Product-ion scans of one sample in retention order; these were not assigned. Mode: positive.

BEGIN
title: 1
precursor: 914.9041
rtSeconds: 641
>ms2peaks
264.2695 14
591.5283 28
593.5505 28
601.5151 23
603.5295 7
605.5481 7
613.5176 11
614.6164 16
615.5287 36
617.5475 21
627.5358 13
630.6124 7
632.6293 5
634.6553 6
641.5486 6
881.7573 6
896.8751 100
897.7885 14
END

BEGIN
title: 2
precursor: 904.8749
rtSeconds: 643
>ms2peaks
575.5012 11
576.5064 2
577.5146 3
578.5233 3
579.5273 4
580.5356 2
601.5183 12
602.5220 43
603.5285 69
604.5380 79
605.5415 100
606.5530 36
607.5578 48
630.5533 5
631.5615 15
869.7855 3
887.7979 19
901.9377 2
END

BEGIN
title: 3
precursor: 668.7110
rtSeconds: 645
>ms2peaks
135.1163 2
147.1164 3
148.1206 2
149.1314 1
161.1330 3
162.1365 2
175.1474 2
234.2303 1
243.2113 2
244.2141 2
258.2296 1
259.2403 2
260.2449 2
288.2757 2
369.3527 49
370.3561 100
371.3594 78
651.5949 1
END

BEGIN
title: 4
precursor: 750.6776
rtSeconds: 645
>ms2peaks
60.0518 2
84.0903 1
88.1143 4
100.1131 11
101.1165 1
102.0915 38
102.1288 10
135.1178 1
161.1278 1
215.1952 1
313.2947 2
319.1931 3
369.3513 25
369.3893 4
470.4478 4
477.4606 2
750.6823 100
END

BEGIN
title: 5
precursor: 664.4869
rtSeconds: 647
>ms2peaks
193.1972 3
257.2259 3
273.2597 3
369.3526 100
440.2226 4
552.3321 11
563.3914 6
563.4216 5
577.4214 4
577.4464 4
608.3748 4
608.4013 9
629.5314 32
629.5673 12
646.5447 11
647.4232 8
647.6021 4
647.6740 4
END

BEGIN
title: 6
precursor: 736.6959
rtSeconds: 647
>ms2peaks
88.0781 11
88.1136 100
88.9175 1
116.1464 2
178.9920 1
179.0033 10
334.1747 2
431.2611 2
431.2822 11
683.5364 7
683.5778 4
701.5803 45
END

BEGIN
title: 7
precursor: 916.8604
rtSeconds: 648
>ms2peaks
575.5029 5
577.5131 2
589.5223 5
591.5345 8
593.5506 2
601.5175 28
603.5338 55
605.5511 5
615.5336 24
617.5502 100
619.5654 44
629.5511 12
631.5633 3
634.6489 2
643.5630 6
881.7981 2
898.8953 10
899.8082 13
END

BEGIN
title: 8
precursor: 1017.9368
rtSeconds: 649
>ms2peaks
157.0835 3
369.3513 20
883.7731 100
1017.9265 64
END

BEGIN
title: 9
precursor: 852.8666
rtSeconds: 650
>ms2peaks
239.2375 2
523.4720 2
551.5024 75
565.5181 1
577.6915 2
579.5336 100
607.5654 6
850.0760 2
END

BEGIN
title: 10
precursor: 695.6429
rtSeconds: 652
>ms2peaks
135.1162 2
147.1214 2
148.1204 2
161.1330 5
163.1463 2
203.1828 3
217.1991 2
219.2053 2
248.2480 3
275.2756 2
369.3539 34
370.3557 85
371.3586 100
372.3597 39
580.5411 38
678.6096 4
693.4366 2
695.6471 66
END

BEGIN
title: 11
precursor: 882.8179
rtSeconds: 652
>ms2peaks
551.4956 1
552.5062 6
553.5039 5
577.5175 4
578.5203 2
579.5302 10
580.5279 12
581.5407 13
582.5425 11
583.5428 4
583.5674 2
605.5500 4
606.5579 1
607.5548 7
608.5654 17
609.5667 17
865.8021 1
882.8305 100
END

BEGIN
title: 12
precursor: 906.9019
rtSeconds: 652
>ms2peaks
265.2518 2
266.2558 1
576.5068 3
577.5184 24
578.5224 5
579.5222 5
603.5355 21
604.5388 67
605.5442 89
606.5538 84
607.5587 100
608.5712 13
609.5720 15
631.5672 2
632.5697 7
633.5790 24
889.8159 8
903.9436 4
END

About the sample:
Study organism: Homo sapiens
Dataset: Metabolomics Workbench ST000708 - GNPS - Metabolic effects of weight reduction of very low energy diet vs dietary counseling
